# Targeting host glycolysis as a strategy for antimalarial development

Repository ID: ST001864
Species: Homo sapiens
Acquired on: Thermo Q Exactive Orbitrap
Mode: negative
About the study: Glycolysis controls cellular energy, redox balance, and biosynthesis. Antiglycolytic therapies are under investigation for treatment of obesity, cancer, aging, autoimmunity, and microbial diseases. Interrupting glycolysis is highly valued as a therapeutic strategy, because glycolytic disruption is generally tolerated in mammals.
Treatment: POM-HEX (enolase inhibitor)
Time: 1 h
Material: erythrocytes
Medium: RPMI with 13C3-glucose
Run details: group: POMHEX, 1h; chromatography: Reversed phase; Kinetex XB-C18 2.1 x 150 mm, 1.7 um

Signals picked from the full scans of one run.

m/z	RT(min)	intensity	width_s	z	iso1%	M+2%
356.869	1.16	1.1e5	2	-	-	-
348.798	1.16	1.1e5	4	-	-	-
210.962	1.16	9.3e4	2	-	-	-
272.908	1.16	9.1e4	3	-	-	-
448.773	1.16	8.4e4	5	-	-	-
300.869	1.16	8.4e4	3	-	-	-
206.878	1.16	7.6e4	8	-	-	-
380.786	1.16	7.5e4	8	-	-	-
390.814	1.16	7.3e4	7	-	-	-
208.875	1.16	5.2e4	9	-	-	-
89.023	1.17	9.2e6	3	1	6	1
182.065	1.17	6.2e6	3	1	4	-
218.042	1.17	6.1e6	8	1	3	32
179.055	1.17	5.7e6	3	1	6	-
215.032	1.17	5.5e6	8	1	7	32
127.000	1.17	4.1e6	8	1	4	-
142.974	1.17	3.4e6	8	1	3	8
132.945	1.17	3.1e6	9	1	2	32
61.987	1.17	2.7e6	5	-	-	-
92.033	1.17	1.6e6	7	-	-	-
71.012	1.17	1.4e6	5	1	8	-
306.076	1.17	1.3e6	6	1	10	4
228.071	1.17	1.1e6	3	-	-	-
225.061	1.17	9.4e5	3	1	9	18
119.033	1.17	8.2e5	3	-	-	-
113.023	1.17	7.9e5	4	-	-	-
120.037	1.17	6.7e5	3	-	-	-
87.007	1.17	6.3e5	3	-	-	-
305.079	1.17	4.5e5	3	-	-	-
180.049	1.17	3.5e5	3	-	-	-
312.926	1.17	3.5e5	4	-	-	-
328.900	1.17	3.5e5	3	-	-	-
224.978	1.17	3.3e5	3	-	-	-
322.955	1.17	3.0e5	3	-	-	-
344.032	1.17	2.8e5	7	-	-	-
362.129	1.17	2.8e5	2	-	-	-
216.027	1.17	2.7e5	3	-	-	-
298.910	1.17	2.4e5	3	-	-	-
230.923	1.17	2.4e5	4	-	-	-
213.016	1.17	2.4e5	3	-	-	-
122.043	1.17	2.4e5	3	-	-	-
61.019	1.17	2.3e5	4	-	-	-
306.981	1.17	2.3e5	3	-	-	-
420.932	1.17	2.2e5	3	-	-	-
187.000	1.17	2.2e5	3	-	-	-
314.885	1.17	2.2e5	3	-	-	-
90.017	1.17	2.1e5	4	-	-	-
118.049	1.17	2.0e5	7	-	-	-
396.887	1.17	1.9e5	3	-	-	-
181.070	1.17	1.9e5	4	-	-	-
209.004	1.17	1.9e5	4	-	-	-
304.856	1.17	1.8e5	8	-	-	-
130.049	1.17	1.7e5	5	-	-	-
386.858	1.17	1.6e5	4	-	-	-
314.924	1.17	1.6e5	3	-	-	-
296.952	1.17	1.6e5	3	-	-	-
306.853	1.17	1.6e5	7	-	-	-
162.039	1.17	1.6e5	3	-	-	-
149.044	1.17	1.6e5	3	-	-	-
403.055	1.17	1.6e5	3	-	-	-
412.900	1.17	1.5e5	3	-	-	-
404.958	1.17	1.5e5	3	-	-	-
394.929	1.17	1.4e5	3	-	-	-
412.861	1.17	1.4e5	3	-	-	-
380.914	1.17	1.3e5	3	-	-	-
136.050	1.17	1.3e5	10	-	-	-
494.865	1.17	1.3e5	2	-	-	-
365.139	1.17	1.3e5	3	-	-	-
388.856	1.17	1.2e5	4	-	-	-
216.907	1.17	1.2e5	7	-	-	-
393.027	1.17	1.2e5	3	-	-	-
129.018	1.17	1.2e5	4	-	-	-
243.038	1.17	1.1e5	3	-	-	-
316.882	1.17	1.1e5	4	-	-	-
328.058	1.17	1.1e5	6	-	-	-
151.051	1.17	1.1e5	3	-	-	-
402.832	1.17	1.0e5	7	-	-	-
370.885	1.17	9.8e4	3	-	-	-
308.940	1.17	9.1e4	3	-	-	-
486.833	1.17	8.9e4	3	-	-	-
232.920	1.17	8.8e4	3	-	-	-
388.817	1.17	8.7e4	5	-	-	-
87.035	1.17	8.6e4	3	-	-	-
174.087	1.17	8.4e4	6	-	-	-
99.007	1.17	8.3e4	9	-	-	-
324.913	1.17	8.2e4	3	-	-	-
484.835	1.17	8.0e4	3	-	-	-
470.820	1.17	7.7e4	3	-	-	-
372.882	1.17	7.6e4	3	-	-	-
198.975	1.17	7.4e4	7	-	-	-
134.035	1.17	7.4e4	5	-	-	-
216.946	1.17	7.2e4	5	-	-	-
482.933	1.17	6.7e4	5	-	-	-
229.023	1.17	6.5e4	3	-	-	-
148.050	1.17	6.3e4	5	-	-	-
218.904	1.17	5.5e4	8	-	-	-
308.851	1.17	4.5e4	5	-	-	-
237.091	1.19	3.1e7	3	1	9	4
156.990	1.19	9.3e6	16	1	5	7
141.015	1.19	9.3e6	10	1	5	1
